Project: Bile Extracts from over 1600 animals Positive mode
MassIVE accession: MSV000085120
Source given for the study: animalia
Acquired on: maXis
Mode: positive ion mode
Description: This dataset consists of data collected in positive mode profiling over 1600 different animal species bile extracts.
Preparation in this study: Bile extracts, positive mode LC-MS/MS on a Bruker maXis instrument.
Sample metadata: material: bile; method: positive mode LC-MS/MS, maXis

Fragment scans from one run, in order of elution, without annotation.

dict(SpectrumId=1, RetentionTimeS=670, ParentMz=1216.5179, productMz=[944.5480, 877.5627, 876.5779, 876.5470, 876.4948, 810.5875, 809.5884, 809.5088, 808.5826, 806.5948, 784.5704, 783.5411, 782.5748, 782.4767, 749.5031, 723.5069, 625.5222, 226.9468], intensity=[75, 85, 109, 83, 78, 99, 353, 139, 999, 66, 96, 114, 410, 106, 120, 66, 81, 113])

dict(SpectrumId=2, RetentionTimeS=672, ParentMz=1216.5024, productMz=[944.5322, 877.5825, 876.5778, 811.6246, 810.5887, 809.5488, 808.5906, 783.5715, 783.5374, 783.4919, 782.5742, 749.4882, 724.4960, 723.4930, 625.5093, 430.9167, 226.9504, 146.9725], intensity=[83, 85, 201, 64, 217, 329, 999, 104, 77, 62, 402, 155, 94, 66, 99, 60, 63, 82])

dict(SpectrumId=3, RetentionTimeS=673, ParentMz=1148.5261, productMz=[877.5720, 877.5001, 876.5668, 876.4988, 811.5922, 810.5856, 809.5876, 808.5861, 783.5600, 782.5713, 750.5016, 749.5101, 625.4975, 577.5154, 362.9109, 226.9456, 184.0615, 146.9809], intensity=[134, 56, 131, 105, 54, 187, 393, 999, 79, 213, 88, 160, 91, 63, 57, 80, 50, 77])

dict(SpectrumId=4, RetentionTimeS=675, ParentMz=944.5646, productMz=[811.5881, 810.5856, 809.5916, 809.4572, 808.5841, 808.4500, 806.5637, 751.5077, 750.5093, 749.5070, 627.5150, 626.5190, 625.5116, 604.5349, 603.5295, 164.9927, 146.9841], intensity=[34, 114, 598, 63, 999, 85, 31, 59, 221, 371, 51, 132, 383, 51, 141, 40, 595])

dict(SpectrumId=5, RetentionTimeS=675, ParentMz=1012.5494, productMz=[876.5746, 811.5710, 810.5832, 809.5944, 808.5812, 808.4420, 782.5690, 751.5192, 750.5238, 750.4758, 749.5140, 626.5222, 626.4544, 625.5193, 603.5298, 226.9509, 164.9973, 146.9836], intensity=[65, 41, 138, 434, 999, 66, 113, 49, 133, 78, 304, 75, 40, 179, 54, 47, 42, 240])

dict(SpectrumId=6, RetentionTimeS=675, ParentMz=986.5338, productMz=[850.5720, 808.5908, 784.5668, 783.5749, 782.5651, 782.4191, 780.5421, 724.5060, 723.4877, 723.4265, 600.4938, 599.4933, 599.4387, 578.5209, 577.5142, 510.2771, 226.9555, 146.9834], intensity=[60, 72, 89, 417, 999, 36, 119, 109, 223, 51, 95, 140, 36, 40, 39, 41, 41, 253])

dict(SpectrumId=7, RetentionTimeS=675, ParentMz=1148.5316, productMz=[877.5724, 876.5828, 876.5404, 811.6117, 810.5905, 809.5804, 808.5864, 808.4366, 783.5757, 782.5781, 750.5094, 749.4847, 723.4665, 626.5323, 625.5103, 430.9088, 184.0803, 146.9862], intensity=[96, 97, 76, 61, 121, 512, 999, 42, 90, 170, 45, 115, 82, 50, 67, 55, 65, 73])

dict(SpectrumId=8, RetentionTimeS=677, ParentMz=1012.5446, productMz=[877.5869, 876.5679, 876.5233, 810.5886, 810.5350, 809.5840, 809.4036, 808.5786, 782.5662, 750.5058, 749.5011, 749.4155, 626.5184, 625.5134, 603.5495, 603.5040, 226.9472, 146.9831], intensity=[49, 59, 60, 146, 58, 453, 51, 999, 67, 161, 246, 62, 87, 215, 40, 41, 55, 221])

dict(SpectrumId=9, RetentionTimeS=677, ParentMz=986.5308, productMz=[850.5685, 808.5892, 784.5700, 783.5734, 782.5640, 782.4440, 781.5627, 780.5468, 724.5044, 724.4319, 723.5043, 723.4180, 600.5028, 599.5002, 578.4525, 577.5177, 511.2835, 146.9816], intensity=[105, 112, 130, 581, 999, 138, 58, 61, 147, 59, 386, 107, 154, 232, 58, 146, 60, 263])

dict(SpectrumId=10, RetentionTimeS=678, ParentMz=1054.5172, productMz=[850.5482, 809.5906, 808.5794, 808.5223, 784.5769, 784.5297, 783.5710, 782.5656, 782.4664, 782.3814, 782.3214, 749.5096, 724.4913, 723.4915, 599.4861, 577.4712, 226.9546, 146.9835], intensity=[65, 78, 168, 67, 134, 73, 377, 999, 124, 74, 61, 60, 111, 314, 141, 64, 64, 185])

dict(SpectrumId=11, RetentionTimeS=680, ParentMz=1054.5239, productMz=[850.5551, 809.5829, 808.5884, 784.5662, 784.5257, 783.5767, 782.5721, 780.5394, 724.5172, 724.4664, 723.4982, 723.4432, 626.5021, 599.5011, 577.5320, 294.9431, 226.9504, 146.9850], intensity=[85, 51, 155, 77, 55, 295, 999, 98, 106, 59, 191, 80, 48, 115, 50, 60, 93, 106])

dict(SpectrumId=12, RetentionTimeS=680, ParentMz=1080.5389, productMz=[876.6027, 876.5741, 811.5988, 810.5873, 810.4954, 809.5894, 808.5900, 808.4260, 783.5944, 782.5729, 750.5146, 749.5264, 723.4853, 626.5270, 625.5120, 474.9131, 226.9492, 146.9859], intensity=[54, 49, 35, 91, 46, 375, 999, 53, 53, 95, 102, 161, 44, 56, 113, 56, 46, 102])

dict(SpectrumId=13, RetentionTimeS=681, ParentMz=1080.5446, productMz=[877.5826, 876.5828, 810.5801, 809.5899, 808.5861, 808.4833, 808.2781, 783.5728, 782.5601, 750.5228, 749.4999, 723.4841, 626.4904, 625.5135, 603.5325, 294.9428, 226.9551, 146.9781], intensity=[36, 63, 123, 655, 999, 103, 38, 69, 125, 145, 190, 37, 46, 74, 36, 45, 176, 83])

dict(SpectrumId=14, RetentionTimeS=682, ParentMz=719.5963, productMz=[719.5987, 717.5791, 656.6057, 369.3539, 352.2521, 351.2460, 350.2445, 349.2267, 349.1631, 312.0367, 294.9336, 230.1545, 226.9481, 209.0874, 197.9303, 158.9664, 147.1152, 133.9780], intensity=[626, 233, 52, 46, 200, 999, 52, 215, 63, 52, 47, 40, 57, 40, 41, 91, 43, 42])

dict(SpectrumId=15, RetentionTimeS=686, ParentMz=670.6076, productMz=[670.6074, 653.6122, 312.2947, 311.2909, 226.9615, 158.9785, 158.9588, 135.9711], intensity=[999, 6, 10, 15, 9, 5, 6, 5])

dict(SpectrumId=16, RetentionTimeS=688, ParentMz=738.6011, productMz=[736.5930, 735.5873, 672.6251, 671.6121, 670.6124, 368.2473, 367.2482], intensity=[31, 108, 97, 587, 999, 66, 80])

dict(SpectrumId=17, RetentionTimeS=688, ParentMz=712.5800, productMz=[646.5995, 645.6003, 644.5951, 644.4319, 644.1750, 510.2775], intensity=[82, 424, 999, 39, 31, 114])

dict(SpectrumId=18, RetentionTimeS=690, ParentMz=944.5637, productMz=[810.5923, 809.5887, 808.5747, 751.5020, 750.5128, 749.5066, 671.6132, 670.6084, 626.5231, 626.4813, 625.5110, 625.4183, 603.5385, 603.4959, 294.9368, 226.9529, 158.9662, 146.9839], intensity=[175, 570, 999, 71, 228, 549, 125, 197, 104, 106, 440, 76, 148, 78, 104, 971, 167, 801])

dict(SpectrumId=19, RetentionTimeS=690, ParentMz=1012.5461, productMz=[876.5746, 810.5903, 809.5864, 809.5012, 808.5896, 808.3978, 782.5787, 750.5023, 749.5117, 670.6098, 670.5522, 626.5168, 625.5183, 603.5254, 294.9367, 226.9495, 158.9667, 146.9842], intensity=[53, 88, 387, 110, 891, 56, 46, 107, 350, 104, 63, 52, 161, 45, 68, 999, 238, 294])

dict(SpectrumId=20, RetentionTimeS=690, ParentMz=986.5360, productMz=[784.5965, 783.5684, 783.4708, 782.5641, 780.5430, 724.5029, 723.4974, 645.5945, 644.5826, 600.5058, 599.4957, 577.5231, 362.9264, 294.9412, 270.9678, 226.9508, 158.9683, 146.9835], intensity=[97, 347, 83, 929, 58, 130, 310, 99, 102, 88, 125, 128, 72, 101, 74, 999, 391, 310])

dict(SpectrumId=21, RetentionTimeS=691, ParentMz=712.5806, productMz=[646.5983, 645.5933, 644.5923], intensity=[124, 402, 999])

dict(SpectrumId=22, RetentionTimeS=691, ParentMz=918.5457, productMz=[784.5796, 783.5677, 782.5690, 782.4641, 782.4219, 724.4966, 723.4926, 645.5793, 644.5818, 600.5065, 600.4601, 599.4825, 578.5174, 577.4882, 294.9215, 226.9526, 158.9654, 146.9832], intensity=[96, 373, 830, 62, 62, 158, 310, 81, 173, 102, 63, 170, 61, 103, 83, 999, 375, 346])

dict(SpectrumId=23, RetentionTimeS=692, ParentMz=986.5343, productMz=[784.5832, 783.5735, 783.4798, 782.5657, 782.4559, 780.5497, 724.4769, 723.5013, 723.4430, 645.5867, 644.5983, 600.4992, 599.5068, 294.9406, 227.9497, 226.9506, 158.9637, 146.9791], intensity=[55, 226, 34, 525, 46, 42, 54, 144, 66, 34, 111, 60, 72, 89, 36, 999, 191, 75])

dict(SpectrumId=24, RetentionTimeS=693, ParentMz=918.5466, productMz=[784.5693, 783.5632, 782.5739, 725.4910, 724.5020, 723.4838, 645.6047, 644.5930, 600.5048, 599.5035, 599.4135, 578.5283, 577.5233, 294.9371, 227.9543, 226.9534, 158.9664, 146.9852], intensity=[87, 185, 350, 78, 135, 204, 80, 125, 112, 163, 52, 49, 103, 128, 70, 999, 360, 342])

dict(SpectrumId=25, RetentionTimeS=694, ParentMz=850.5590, productMz=[784.5634, 783.5630, 782.5648, 724.5018, 723.4901, 645.6025, 644.5980, 601.4960, 600.5079, 599.4976, 599.4191, 578.5223, 578.4959, 577.5011, 226.9487, 164.9960, 158.9653, 146.9835], intensity=[96, 357, 999, 252, 439, 137, 245, 65, 138, 409, 76, 79, 72, 151, 522, 103, 632, 694])

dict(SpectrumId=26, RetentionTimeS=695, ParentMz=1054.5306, productMz=[808.5816, 784.5732, 783.5745, 783.5292, 783.4694, 782.5735, 780.5469, 723.4954, 644.6066, 599.4960, 362.9267, 294.9355, 294.8860, 227.9476, 226.9516, 226.9117, 158.9687, 146.9870], intensity=[93, 100, 249, 155, 43, 516, 42, 160, 52, 68, 184, 126, 57, 47, 999, 67, 65, 99])

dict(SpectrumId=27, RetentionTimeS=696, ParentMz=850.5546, productMz=[785.5729, 784.5731, 783.5692, 783.4142, 782.5649, 724.4995, 723.4908, 645.6015, 644.5938, 600.4999, 599.4987, 578.5229, 577.5157, 467.2326, 226.9488, 164.9978, 158.9648, 146.9821], intensity=[65, 161, 423, 65, 999, 207, 599, 178, 293, 255, 432, 145, 226, 63, 533, 93, 680, 777])

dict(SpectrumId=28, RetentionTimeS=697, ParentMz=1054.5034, productMz=[808.5621, 784.5767, 783.5623, 782.5546, 780.5729, 724.4949, 723.5012, 600.4985, 599.4957, 599.4500, 437.1933, 430.9180, 362.9138, 294.9388, 226.9503, 158.9649, 146.9890, 146.9604], intensity=[85, 116, 434, 580, 90, 121, 206, 92, 206, 80, 106, 88, 242, 265, 999, 225, 134, 96])

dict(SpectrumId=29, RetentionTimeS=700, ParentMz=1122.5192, productMz=[850.5568, 809.5806, 808.5854, 784.5772, 783.5717, 783.5011, 782.5662, 782.4612, 780.5486, 749.5212, 724.5021, 723.4922, 599.5034, 430.9189, 430.8898, 362.9314, 226.9539, 158.9686], intensity=[212, 219, 285, 119, 335, 100, 999, 127, 102, 91, 96, 190, 102, 144, 79, 248, 848, 90])

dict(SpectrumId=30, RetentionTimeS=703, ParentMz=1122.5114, productMz=[850.5615, 809.5933, 809.5316, 808.5999, 783.5718, 783.4462, 782.5706, 782.4576, 780.5361, 749.4896, 723.4760, 599.4899, 430.9073, 430.8875, 362.9244, 226.9529, 158.9574, 146.9845], intensity=[196, 183, 95, 308, 468, 87, 999, 149, 84, 132, 135, 84, 123, 117, 206, 782, 102, 198])
